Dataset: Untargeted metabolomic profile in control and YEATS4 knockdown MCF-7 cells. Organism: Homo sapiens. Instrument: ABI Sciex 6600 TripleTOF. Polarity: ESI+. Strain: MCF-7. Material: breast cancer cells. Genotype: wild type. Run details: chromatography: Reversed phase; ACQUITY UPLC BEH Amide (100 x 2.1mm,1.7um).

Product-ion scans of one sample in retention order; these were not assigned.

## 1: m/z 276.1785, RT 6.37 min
56.0513 : 8
60.0555 : 27
70.0678 : 75
72.0844 : 10
74.0605 : 62
100.0768 : 25
102.0562 : 8
112.0935 : 10
115.0891 : 10
116.0727 : 41
130.1012 : 12
144.0784 : 10
146.0860 : 32
158.0981 : 31
173.0976 : 10
175.1244 : 100
232.1478 : 19
276.1750 : 17

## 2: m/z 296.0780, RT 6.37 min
41.9185 : 25
46.0692 : 50
59.0469 : 25
70.0655 : 75
74.0654 : 25
81.0515 : 25
84.0431 : 25
86.0989 : 75
100.0810 : 25
104.1108 : 100
113.0627 : 25
114.0992 : 25
116.9069 : 25
124.0905 : 25
128.0924 : 25
129.1060 : 25
149.0325 : 75
175.1226 : 100

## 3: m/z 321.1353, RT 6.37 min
40.0020 : 7
44.0514 : 7
68.0533 : 7
74.0158 : 7
76.0218 : 7
77.9850 : 7
82.1089 : 7
84.0469 : 7
88.0317 : 15
102.0420 : 15
114.0436 : 7
128.0463 : 7
130.0547 : 29
142.0377 : 7
148.0493 : 100
157.0695 : 29
174.0938 : 15
197.1039 : 15

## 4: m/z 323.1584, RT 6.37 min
74.0073 : 10
76.0389 : 14
84.0456 : 37
85.0393 : 10
92.0171 : 10
96.0480 : 10
102.0590 : 10
112.0444 : 14
126.0551 : 37
130.0563 : 66
131.0503 : 27
138.0612 : 37
144.0733 : 23
168.0720 : 14
177.0396 : 100
181.0734 : 14
186.0812 : 14
231.0570 : 14

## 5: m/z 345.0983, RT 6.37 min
84.0469 : 50
102.0576 : 25
104.1080 : 25
124.0435 : 25
138.0629 : 75
142.0595 : 50
163.0846 : 100
165.0142 : 50
168.0101 : 50
177.0471 : 50
181.9898 : 50
199.0264 : 50
226.0789 : 75
265.0462 : 50
296.0982 : 50
301.1106 : 50
310.0652 : 100
328.0676 : 50

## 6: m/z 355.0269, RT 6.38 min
70.0702 : 12
84.0469 : 8
99.0937 : 20
102.0590 : 8
114.0556 : 8
124.0060 : 8
132.0707 : 12
143.0848 : 37
157.1065 : 12
160.0674 : 44
201.0937 : 52
204.9967 : 16
247.1003 : 72
251.0104 : 23
265.0302 : 31
295.0013 : 100
309.0144 : 56
355.0219 : 57

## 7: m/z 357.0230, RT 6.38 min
70.0678 : 21
72.0832 : 21
99.0951 : 21
130.0547 : 21
132.0707 : 21
143.0848 : 61
155.0856 : 21
157.1013 : 21
160.0621 : 76
201.0937 : 69
229.1618 : 32
247.1069 : 100
253.0094 : 53
267.0359 : 32
296.9961 : 84
311.0187 : 53
340.2027 : 32
357.0266 : 73

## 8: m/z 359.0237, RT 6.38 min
70.0678 : 11
84.0663 : 11
86.0597 : 11
97.0797 : 11
102.0576 : 11
104.1094 : 11
132.0690 : 11
143.0865 : 27
156.0830 : 16
157.1030 : 11
160.0621 : 22
201.0937 : 16
247.1047 : 100
255.0118 : 16
269.0215 : 27
299.0000 : 30
313.0146 : 64
359.0183 : 22

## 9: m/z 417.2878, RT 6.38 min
60.0827 : 4
70.0702 : 2
84.0843 : 3
86.0975 : 4
116.0772 : 2
129.1044 : 3
130.0900 : 5
132.0690 : 2
175.1207 : 3
189.1650 : 15
201.1375 : 2
203.1537 : 3
227.1049 : 2
229.1320 : 3
245.1249 : 3
287.1609 : 3
290.1815 : 3
417.2884 : 100

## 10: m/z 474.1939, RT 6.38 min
327.1315 : 100
417.2970 : 12
474.1953 : 8

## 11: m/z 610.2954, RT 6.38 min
73.0505 : 5
179.0574 : 5
180.0536 : 3
188.0861 : 3
207.8983 : 3
211.1838 : 3
221.0923 : 5
234.0704 : 3
246.1447 : 3
281.0589 : 5
308.1010 : 13
309.1083 : 8
327.1417 : 16
345.1430 : 5
355.0802 : 20
415.0522 : 8
474.1953 : 5
610.2971 : 100

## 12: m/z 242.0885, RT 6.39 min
60.0816 : 16
71.0737 : 12
86.0988 : 100
104.1093 : 46
106.9897 : 11
125.0032 : 30
137.0030 : 54
164.9996 : 11
166.0683 : 46
184.0793 : 82

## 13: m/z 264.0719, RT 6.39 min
46.9076 : 12
60.0805 : 12
71.0748 : 12
74.0653 : 12
83.0629 : 24
84.0456 : 24
86.0988 : 49
104.1108 : 24
124.9969 : 24
130.0530 : 24
137.0063 : 24
146.9858 : 61
166.0737 : 36
184.0812 : 100
204.9945 : 24
206.0623 : 49
228.1289 : 24
242.0867 : 24

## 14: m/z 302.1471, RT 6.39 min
86.0610 : 100
132.0657 : 21
143.0847 : 75
171.0842 : 9
245.1225 : 14

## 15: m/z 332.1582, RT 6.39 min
70.0678 : 100
86.0623 : 21
98.0235 : 14
100.0219 : 14
110.0775 : 14
123.0624 : 21
129.0676 : 21
136.0670 : 14
143.0864 : 28
152.0413 : 14
156.0864 : 14
171.1118 : 14
185.0262 : 14
203.0293 : 28
245.1247 : 14
287.0631 : 55
314.0770 : 28
315.0640 : 21

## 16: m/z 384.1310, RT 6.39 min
136.0654 : 5
162.0810 : 12
234.0745 : 6
252.0824 : 100
384.1272 : 6

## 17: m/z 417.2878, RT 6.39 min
60.0849 : 2
84.0829 : 4
86.0975 : 7
88.0422 : 1
130.0883 : 5
132.0673 : 1
157.1029 : 1
175.1503 : 2
188.0647 : 1
189.1630 : 10
199.1115 : 2
201.1314 : 2
229.1276 : 1
245.1247 : 2
252.0757 : 6
287.1822 : 3
290.1837 : 1
417.2852 : 100

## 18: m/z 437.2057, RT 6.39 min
84.0469 : 14
87.0560 : 6
101.0732 : 6
102.0603 : 6
120.0719 : 6
123.8354 : 6
126.0566 : 100
129.0676 : 6
130.0530 : 14
136.0440 : 6
138.0611 : 6
186.0849 : 8
200.0705 : 8
204.0940 : 25
216.1074 : 23
217.0858 : 44
234.1218 : 23
417.2881 : 46

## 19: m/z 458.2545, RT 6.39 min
70.0643 : 11
82.8964 : 7
115.0905 : 7
116.0771 : 18
156.0917 : 7
197.1057 : 18
204.0940 : 7
243.0892 : 7
244.1070 : 7
248.1749 : 7
255.1508 : 7
308.1501 : 7
312.1770 : 7
316.1676 : 7
343.1952 : 15
361.1996 : 48
440.1167 : 15
458.2522 : 100

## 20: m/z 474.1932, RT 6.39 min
327.1287 : 100

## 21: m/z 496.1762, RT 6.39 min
147.0847 : 6
184.0812 : 12
195.1141 : 6
230.0433 : 12
230.8326 : 6
234.1390 : 6
258.2333 : 6
259.1306 : 6
263.0797 : 6
284.1371 : 6
324.0983 : 6
327.1389 : 69
345.1506 : 12
349.1228 : 18
367.1265 : 54
453.1640 : 12
474.1857 : 12
496.1722 : 100

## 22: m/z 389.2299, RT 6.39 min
60.0587 : 18
70.0666 : 53
71.0523 : 18
72.0819 : 18
84.0842 : 18
90.0567 : 18
98.1014 : 18
101.0647 : 18
102.0603 : 18
111.0483 : 35
130.0610 : 35
158.1015 : 53
175.1317 : 89
187.1196 : 53
215.1499 : 35
274.2071 : 100
323.0921 : 35
389.2287 : 71

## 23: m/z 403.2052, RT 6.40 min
70.0678 : 80
114.0615 : 60
128.9958 : 20
130.0546 : 20
130.9167 : 20
158.0997 : 40
159.0855 : 40
171.1155 : 60
175.1262 : 100
205.0891 : 40
225.0698 : 60
253.1747 : 40
256.1395 : 40
273.1284 : 80
274.2001 : 40
283.1312 : 40
306.1427 : 40
368.1855 : 40

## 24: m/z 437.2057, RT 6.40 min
84.0430 : 15
87.0586 : 10
120.0750 : 10
126.0598 : 100
130.0514 : 10
138.0611 : 15
168.0646 : 10
175.0778 : 10
186.0868 : 10
199.0798 : 10
200.0645 : 10
204.0981 : 25
216.1054 : 31
217.0940 : 66
234.1175 : 40
282.1176 : 10
297.1364 : 10
317.1554 : 10

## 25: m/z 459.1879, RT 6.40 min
112.0904 : 2
123.0546 : 7
130.0546 : 2
184.0812 : 2
192.0851 : 2
197.1077 : 2
198.1093 : 2
226.0809 : 5
238.0930 : 4
243.1002 : 7
339.1457 : 14
358.1319 : 15
362.1912 : 4
397.1764 : 10
415.1549 : 6
441.1847 : 5
442.1564 : 6
459.1883 : 100

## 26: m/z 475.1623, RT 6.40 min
84.0430 : 4
98.9146 : 4
105.1054 : 4
159.0749 : 4
175.1057 : 4
197.1097 : 8
202.1352 : 4
216.1033 : 4
238.1386 : 4
243.0542 : 4
255.0430 : 4
256.0990 : 4
327.1389 : 20
328.1335 : 100
342.9245 : 8
441.1758 : 8
459.1883 : 16
475.1594 : 62

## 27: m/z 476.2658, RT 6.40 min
70.0678 : 5
129.1075 : 5
134.0499 : 5
158.0962 : 5
173.0937 : 8
175.1243 : 13
213.0893 : 8
231.1060 : 5
284.1418 : 5
286.9583 : 5
302.1453 : 5
327.1364 : 8
328.1386 : 10
329.1475 : 5
330.1988 : 5
362.1110 : 5
458.2552 : 8
476.2598 : 100

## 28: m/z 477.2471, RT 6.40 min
40.9650 : 25
112.0621 : 25
113.0716 : 50
140.0215 : 25
143.0864 : 25
152.1366 : 25
153.0654 : 25
159.0891 : 25
163.9885 : 25
164.8264 : 25
169.1047 : 25
171.0842 : 25
175.1113 : 25
176.1058 : 75
274.1443 : 50
302.1599 : 100
330.0686 : 50
331.0805 : 50

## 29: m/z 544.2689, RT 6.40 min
72.9772 : 25
81.9853 : 25
83.0039 : 25
86.0975 : 25
93.0147 : 25
99.0558 : 25
121.0657 : 25
129.0038 : 25
132.9960 : 25
147.0864 : 50
155.1607 : 25
173.1954 : 25
184.0773 : 100
186.1232 : 25
200.0963 : 25
230.1285 : 25
237.9564 : 25
361.2076 : 50

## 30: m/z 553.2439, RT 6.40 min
72.9016 : 50
128.0335 : 100
175.0202 : 50
185.9660 : 50
206.0522 : 50
247.0493 : 50
249.1123 : 50
255.1194 : 50
270.7020 : 50
281.0516 : 50
288.9377 : 50
292.0636 : 50
307.8738 : 50
331.0907 : 50
362.0628 : 50
365.2574 : 50
379.0867 : 50
392.2010 : 50

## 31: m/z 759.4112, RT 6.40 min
147.0744 : 50
156.1040 : 50
166.0139 : 50
170.0820 : 50
170.7957 : 50
176.8208 : 50
211.0101 : 50
231.9122 : 50
238.8113 : 50
244.2783 : 50
283.1548 : 50
290.1813 : 50
308.8610 : 50
309.7434 : 50
311.1647 : 50
504.1239 : 100
553.2275 : 100
759.4165 : 100

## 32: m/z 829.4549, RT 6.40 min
85.0691 : 33
90.0167 : 33
120.0842 : 33
120.8369 : 33
133.0819 : 33
138.0165 : 67
146.9654 : 33
186.0772 : 33
197.9867 : 33
202.0133 : 33
210.0313 : 33
213.0770 : 33
219.1405 : 33
223.9201 : 33
228.8575 : 33
233.7564 : 33
759.3932 : 67
829.4645 : 100

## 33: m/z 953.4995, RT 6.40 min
93.9073 : 50
102.0731 : 50
196.9519 : 50
213.0914 : 50
233.9476 : 50
241.8135 : 50
270.8870 : 50
273.0378 : 50
311.1003 : 50
330.0686 : 50
353.2154 : 50
364.9755 : 50
373.7942 : 50
396.7452 : 50
401.2508 : 100
410.2984 : 50
829.4645 : 100
829.7640 : 100

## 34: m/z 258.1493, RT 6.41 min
60.0816 : 7
86.0988 : 21
104.1108 : 100
125.0048 : 31
166.0701 : 6
184.0812 : 11

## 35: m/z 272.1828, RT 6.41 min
60.0555 : 28
70.0666 : 98
75.0263 : 5
86.0975 : 23
98.0639 : 5
98.9873 : 5
104.1094 : 100
110.0716 : 5
112.0934 : 15
116.0756 : 27
125.0017 : 45
151.0534 : 7
158.0962 : 7
166.0629 : 12
175.1262 : 16
184.0812 : 14
213.1345 : 9
272.1839 : 12

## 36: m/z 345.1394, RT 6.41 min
70.0702 : 100
120.0673 : 33
124.0435 : 33
125.8847 : 33
130.0611 : 33
130.9360 : 33
138.0628 : 67
142.0494 : 67
143.0326 : 33
148.0647 : 33
152.0396 : 33
158.1051 : 33
197.9887 : 67
212.0034 : 67
226.0746 : 67
244.0873 : 67
310.0576 : 100
328.0725 : 67

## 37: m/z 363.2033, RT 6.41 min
70.0654 : 26
100.0556 : 26
102.0604 : 35
112.0964 : 17
113.0955 : 17
115.0875 : 17
116.0726 : 43
118.0783 : 26
132.0609 : 17
142.0795 : 17
158.0980 : 43
159.1015 : 26
160.1029 : 17
171.0751 : 17
173.0975 : 17
217.1272 : 26
345.1846 : 26
363.2057 : 100

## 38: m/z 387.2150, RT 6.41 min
70.0666 : 33
123.0578 : 67
134.0353 : 33
136.0277 : 50
137.0968 : 33
185.0588 : 33
217.0030 : 50
271.0074 : 33
283.0177 : 33
302.0623 : 33
312.0628 : 33
329.0150 : 33
342.9272 : 33
345.0906 : 33
346.0468 : 50
357.2044 : 50
363.2030 : 50
387.2156 : 100

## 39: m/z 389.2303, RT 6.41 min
72.0807 : 39
123.0562 : 26
127.0844 : 13
129.0581 : 39
130.0675 : 13
132.8842 : 13
133.9963 : 13
136.0686 : 13
169.1047 : 26
172.1134 : 26
175.1243 : 93
187.1158 : 65
197.1314 : 26
236.0050 : 26
273.1354 : 26
274.2002 : 100
372.1983 : 26
389.2288 : 71

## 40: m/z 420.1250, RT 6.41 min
70.0702 : 40
76.0205 : 40
89.0274 : 20
91.0557 : 20
102.0490 : 20
104.9686 : 20
113.0372 : 20
126.0298 : 20
129.0980 : 20
130.0514 : 20
134.0516 : 20
138.0562 : 20
144.0142 : 20
147.0745 : 20
162.0309 : 80
179.0536 : 100
185.0932 : 40
252.0623 : 40

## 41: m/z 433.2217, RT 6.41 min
50.9560 : 10
58.0704 : 10
74.0617 : 10
76.0278 : 10
88.0436 : 10
112.0949 : 10
113.0731 : 10
115.0920 : 10
116.0771 : 10
119.0332 : 10
120.0688 : 10
123.1201 : 10
130.1011 : 21
175.1187 : 65
255.1127 : 31
273.1284 : 71
415.2094 : 21
433.2184 : 100

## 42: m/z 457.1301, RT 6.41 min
59.0436 : 10
62.0839 : 10
70.0666 : 41
71.0476 : 10
81.0338 : 20
121.0533 : 10
156.0812 : 51
213.1345 : 41
243.0980 : 31
341.1338 : 20
359.1433 : 81
377.1520 : 20
397.0953 : 20
414.1191 : 31
421.1123 : 31
430.8640 : 31
433.2213 : 20
439.1208 : 100

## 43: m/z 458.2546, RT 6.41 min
70.0666 : 8
116.0771 : 8
169.1376 : 8
197.1097 : 16
213.1366 : 8
243.0959 : 8
304.7870 : 8
326.1788 : 8
341.1649 : 8
343.2005 : 16
359.1593 : 8
360.1534 : 8
361.2024 : 12
398.2191 : 8
399.1985 : 8
440.1345 : 8
440.2495 : 8
458.2522 : 100

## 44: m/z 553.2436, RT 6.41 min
102.0561 : 7
148.0715 : 7
170.0509 : 7
180.9201 : 7
197.1117 : 7
249.1035 : 7
261.7843 : 7
287.0179 : 7
294.1594 : 7
307.0730 : 7
317.0254 : 7
334.0972 : 7
335.0972 : 7
341.8636 : 7
343.1015 : 7
415.1264 : 15
458.2613 : 15
553.2507 : 100

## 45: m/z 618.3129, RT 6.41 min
88.9518 : 12
145.0194 : 12
159.8629 : 12
167.0950 : 12
196.1106 : 12
213.0996 : 12
224.1031 : 12
258.1227 : 100
309.1081 : 23
338.9776 : 12
345.1298 : 12
361.2077 : 23
386.1047 : 12
406.2633 : 23
434.2663 : 12
482.9416 : 12
553.2408 : 35
618.3221 : 35

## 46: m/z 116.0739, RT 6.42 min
70.0678 : 100

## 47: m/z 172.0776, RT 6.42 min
43.9265 : 20
44.0505 : 20
54.0349 : 40
56.0523 : 60
56.9662 : 20
67.9860 : 20
70.0678 : 60
71.0606 : 40
72.0461 : 20
73.0709 : 20
82.0312 : 100
83.0629 : 40
84.0688 : 40
85.0289 : 20
91.9834 : 20
100.0402 : 100
126.0708 : 40
127.0812 : 40

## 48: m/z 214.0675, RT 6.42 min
56.9672 : 50
66.0326 : 25
69.0469 : 25
70.0702 : 100
71.0725 : 50
71.9507 : 50
74.0266 : 25
78.9186 : 25
82.0019 : 25
83.0590 : 50
86.0597 : 50
95.0657 : 50
98.0639 : 25
108.0462 : 25
109.0668 : 50
110.0480 : 25
110.9788 : 50
116.0756 : 25

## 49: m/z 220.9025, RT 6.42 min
58.0522 : 25
62.9361 : 25
68.0335 : 25
72.0843 : 50
78.0396 : 25
84.0830 : 50
88.0264 : 25
89.9394 : 25
100.9475 : 25
113.0358 : 25
130.0643 : 50
131.0052 : 25
134.0353 : 25
151.8646 : 100
154.1959 : 25
189.0954 : 75
204.1262 : 50
207.8820 : 50

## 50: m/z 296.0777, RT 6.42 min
46.0673 : 33
60.0838 : 22
75.9850 : 11
86.1027 : 22
87.0403 : 11
101.9865 : 11
103.0324 : 11
104.1122 : 100
124.0904 : 11
135.0019 : 22
142.0996 : 11
149.0273 : 33
150.0498 : 11
152.9524 : 22
154.0947 : 11
167.0350 : 11
214.9809 : 22
250.9925 : 22

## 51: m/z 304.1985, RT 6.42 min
44.0505 : 33
60.0827 : 33
70.0678 : 67
74.0012 : 33
78.9885 : 33
83.0539 : 33
84.0817 : 100
85.0393 : 33
86.1027 : 33
91.0544 : 67
110.0362 : 33
112.1113 : 33
128.0367 : 100
143.0881 : 67
156.0654 : 100
173.0938 : 67
186.0178 : 67
201.0418 : 100

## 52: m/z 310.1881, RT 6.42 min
60.9903 : 11
70.0666 : 18
76.0229 : 36
77.0274 : 7
78.0185 : 100
84.0456 : 36
116.0196 : 11
118.0157 : 25
130.0530 : 22
144.0294 : 13
146.0146 : 16
162.0255 : 5
164.0245 : 31
172.0267 : 9
181.0468 : 8
213.1304 : 19
235.0668 : 7

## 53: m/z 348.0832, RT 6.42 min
40.9614 : 9
78.0185 : 9
84.0469 : 6
97.0353 : 6
98.9859 : 11
129.1092 : 6
136.0670 : 100
147.1205 : 6
164.0263 : 6

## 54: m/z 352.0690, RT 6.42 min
46.0663 : 25
110.0731 : 25
120.0042 : 38
136.0686 : 51
174.0176 : 25
179.0554 : 25
189.0354 : 25
206.0019 : 38
213.0340 : 25
223.0231 : 86
225.0403 : 25
227.0455 : 38
261.0572 : 38
278.0159 : 38
301.0519 : 51
307.0435 : 64
335.0406 : 100
352.0648 : 79

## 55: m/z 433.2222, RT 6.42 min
40.0446 : 9
70.0702 : 18
112.0904 : 18
116.0741 : 18
126.0630 : 18
158.0980 : 28
159.0767 : 18
175.1243 : 100
210.1088 : 18
223.0210 : 18
231.1210 : 18
241.0907 : 18
255.1127 : 18
258.1181 : 18
273.1377 : 37
374.1748 : 18
398.1742 : 28
415.2180 : 18

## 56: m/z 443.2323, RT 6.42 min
65.9265 : 33
68.9255 : 33
70.0702 : 67
110.0819 : 33
116.0756 : 100
130.0899 : 33
131.0438 : 33
133.0349 : 33
144.0682 : 33
158.0945 : 33
171.1192 : 67
175.1262 : 67
181.1035 : 100
227.1112 : 100
310.1591 : 67
328.1565 : 67
429.8611 : 67
433.2272 : 67

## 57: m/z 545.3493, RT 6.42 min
70.0737 : 6
94.8822 : 6
112.0339 : 6
116.0726 : 6
129.1044 : 6
147.1188 : 6
169.0993 : 6
199.1175 : 12
206.0624 : 6
213.0996 : 6
213.2679 : 6
327.2127 : 12
330.0891 : 12
399.2378 : 12
470.2950 : 12
501.3196 : 12
527.3541 : 12
545.3489 : 100

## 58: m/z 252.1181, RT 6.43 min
68.0520 : 17
69.0352 : 21
84.0469 : 100
85.0315 : 13
86.0649 : 13
87.0481 : 17
98.0610 : 34
104.0735 : 35
114.0570 : 35
116.0741 : 13
124.0826 : 17
128.0732 : 13
130.0530 : 33
142.0895 : 13
152.0759 : 17
156.0741 : 13
188.0955 : 36
206.1127 : 63

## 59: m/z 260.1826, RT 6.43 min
46.0653 : 28
70.0654 : 100
71.0630 : 17
88.0910 : 10
98.9775 : 31
104.1093 : 48
105.1112 : 13
106.1164 : 10
110.0671 : 10
114.0690 : 13
115.0875 : 13
116.0756 : 13
125.0048 : 13
127.0162 : 10
172.1133 : 17
173.0956 : 17
215.1210 : 10
260.1791 : 13

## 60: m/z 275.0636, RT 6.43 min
63.9154 : 7
70.0666 : 14
81.0362 : 14
83.0667 : 7
84.0829 : 14
88.0884 : 7
94.9917 : 7
98.1042 : 7
99.0572 : 21
100.0430 : 14
101.0180 : 7
104.1093 : 14
109.0257 : 7
110.0612 : 7
112.0874 : 7
113.0043 : 100
155.0364 : 14
169.1010 : 14
